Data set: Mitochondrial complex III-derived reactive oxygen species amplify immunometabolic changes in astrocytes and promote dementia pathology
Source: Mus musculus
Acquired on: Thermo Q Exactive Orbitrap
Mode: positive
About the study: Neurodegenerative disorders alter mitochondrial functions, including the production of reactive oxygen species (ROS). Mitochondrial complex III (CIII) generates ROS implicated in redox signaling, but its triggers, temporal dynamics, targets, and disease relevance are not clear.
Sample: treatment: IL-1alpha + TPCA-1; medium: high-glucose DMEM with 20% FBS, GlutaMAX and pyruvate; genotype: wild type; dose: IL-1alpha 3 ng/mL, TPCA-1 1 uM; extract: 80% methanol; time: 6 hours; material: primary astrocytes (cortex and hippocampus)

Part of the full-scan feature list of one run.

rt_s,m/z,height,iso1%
5,85.076,3.4e5,-
5,98.071,2.1e5,-
20,197.000,1.9e5,-
30,238.027,4.2e4,-
30,184.144,3.8e4,-
36,73.076,1.7e5,-
36,99.092,3.4e4,-
37,87.092,5.2e4,-
40,85.040,7.4e4,-
40,109.076,5.7e4,-
40,146.117,5.0e4,-
45,150.066,4.3e4,-
46,126.102,1.1e5,-
48,153.113,6.0e4,-
49,112.087,3.8e5,5
49,137.082,3.0e5,-
49,151.098,2.4e5,-
49,154.097,2.2e5,-
49,113.071,2.0e5,-
49,145.097,1.5e5,-
49,217.119,1.4e5,-
49,155.092,1.4e5,-
49,193.108,1.3e5,-
49,167.092,1.2e5,-
49,139.098,1.1e5,-
49,150.102,1.1e5,-
49,220.119,1.1e5,-
49,219.098,1.0e5,-
49,178.108,9.9e4,-
49,169.108,9.9e4,-
49,194.103,9.7e4,-
49,168.113,9.4e4,-
49,190.108,9.2e4,-
49,182.092,9.1e4,-
49,181.108,8.6e4,-
49,206.103,8.1e4,-
49,177.113,8.0e4,-
49,142.097,8.0e4,-
49,208.119,7.7e4,-
49,197.103,7.7e4,-
49,209.103,7.4e4,-
49,158.092,7.2e4,-
49,218.103,6.7e4,-
49,176.093,6.2e4,-
49,142.061,6.1e4,-
49,223.118,6.0e4,-
49,204.124,5.8e4,-
49,183.087,5.3e4,-
49,180.088,5.3e4,-
49,250.129,5.2e4,-
49,196.108,5.1e4,-
49,236.113,5.1e4,-
49,172.108,5.1e4,-
49,188.092,5.0e4,-
49,211.119,4.8e4,-
49,259.129,4.8e4,-
49,233.114,4.6e4,-
49,234.134,4.5e4,-
49,229.119,4.5e4,-
49,178.097,4.4e4,-
49,212.102,4.3e4,-
49,144.076,4.2e4,-
49,198.123,3.7e4,-
49,262.129,3.7e4,-
49,245.114,3.7e4,-
49,203.103,3.6e4,-
49,156.113,3.6e4,-
49,224.114,3.6e4,-
49,198.087,3.4e4,-
49,162.102,3.4e4,-
50,99.055,2.5e5,-
50,121.076,5.4e4,-
58,104.107,2.2e5,-
60,217.119,1.6e5,-
60,155.092,1.3e5,-
60,219.098,1.1e5,-
60,164.093,1.0e5,-
60,123.066,9.2e4,-
60,209.103,7.0e4,-
60,161.082,6.9e4,-
60,197.103,6.0e4,-
60,216.124,5.4e4,-
60,192.124,5.3e4,-
60,166.108,5.1e4,-
60,108.055,4.8e4,-
60,231.135,4.7e4,-
60,194.092,3.8e4,-
60,192.088,3.6e4,-
60,245.114,3.5e4,-
66,155.092,1.1e5,-
66,194.103,9.6e4,-
66,130.097,8.6e4,-
66,219.098,8.3e4,-
66,178.108,7.9e4,-
66,169.108,7.9e4,-
66,208.119,6.8e4,-
66,206.103,6.5e4,-
66,183.124,4.6e4,-
66,247.130,3.8e4,-
72,102.066,1.1e5,-
72,217.119,8.7e4,-
72,169.108,7.0e4,-
72,194.103,6.5e4,-
72,87.055,6.0e4,-
72,124.050,4.2e4,-
72,144.077,3.8e4,-
85,85.076,3.8e5,-
97,153.113,7.9e4,-
102,934.638,2.8e5,68
102,569.363,1.1e5,-
102,862.557,9.5e4,-
102,864.572,9.2e4,38
102,950.633,8.5e4,-
102,886.556,8.5e4,-
102,385.273,7.5e4,-
102,339.289,7.2e4,-
102,888.571,6.7e4,56
102,389.304,6.1e4,-
102,227.195,5.7e4,-
102,603.428,4.1e4,-
103,361.273,1.6e5,23
103,708.510,1.5e5,59
103,387.289,8.9e4,-
103,860.541,6.5e4,-
103,592.459,6.4e4,-
103,660.554,5.8e4,-
103,662.570,5.1e4,-
103,885.616,4.9e4,-
103,183.087,4.9e4,-
103,90.176,4.0e4,-
103,75.607,3.8e4,-
104,492.323,2.4e5,35
104,190.050,2.3e5,-
104,564.428,2.0e5,44
104,534.404,1.6e5,-
104,90.065,1.2e5,-
104,654.331,1.1e5,37
104,823.602,9.7e4,76
104,475.296,9.0e4,-
104,758.220,9.0e4,-
104,684.202,8.7e4,-
104,759.221,7.9e4,-
104,685.202,7.2e4,-
104,100.050,6.4e4,-
104,413.265,5.3e4,-
104,517.392,4.0e4,-
106,149.023,3.3e5,-
106,854.567,2.6e5,52
106,436.341,2.0e5,31
106,776.553,1.7e5,50
106,674.462,1.3e5,45
106,449.337,1.2e5,-
106,279.159,1.0e5,-
106,547.402,5.7e4,-
106,604.497,5.7e4,-
106,951.637,5.2e4,-
106,736.541,4.8e4,-
106,92.508,4.4e4,-
107,86.951,4.2e5,-
107,792.551,4.2e5,48
107,89.841,4.1e5,-
107,744.552,4.0e5,46
107,764.521,3.9e5,53
107,772.583,3.8e5,43
107,752.556,3.0e5,44
107,836.544,2.7e5,51
107,790.572,2.3e5,40
107,838.557,2.1e5,-
107,89.953,2.1e5,-
107,86.949,1.8e5,-
107,89.840,1.7e5,-
107,89.617,1.7e5,-
107,882.598,1.3e5,54
107,399.250,1.2e5,-
107,740.557,1.1e5,-
107,86.727,9.6e4,-
107,752.519,9.5e4,-
107,816.587,9.0e4,-
107,90.177,8.8e4,-
107,87.061,8.0e4,-
107,738.506,7.9e4,-
107,84.283,7.2e4,-
107,89.729,7.1e4,-
107,84.057,6.8e4,-
107,89.616,6.7e4,-
107,394.352,6.0e4,-
107,226.180,5.9e4,-
107,726.504,5.8e4,-
107,614.483,5.8e4,-
107,81.504,5.7e4,-
107,886.626,5.2e4,-
107,92.732,5.0e4,-
107,84.731,4.3e4,-
107,87.397,3.5e4,-
108,796.581,4.4e5,44
108,724.525,4.1e5,39
108,728.521,4.1e5,56
108,81.393,3.9e5,-
108,858.598,3.8e5,55
108,856.583,3.4e5,55
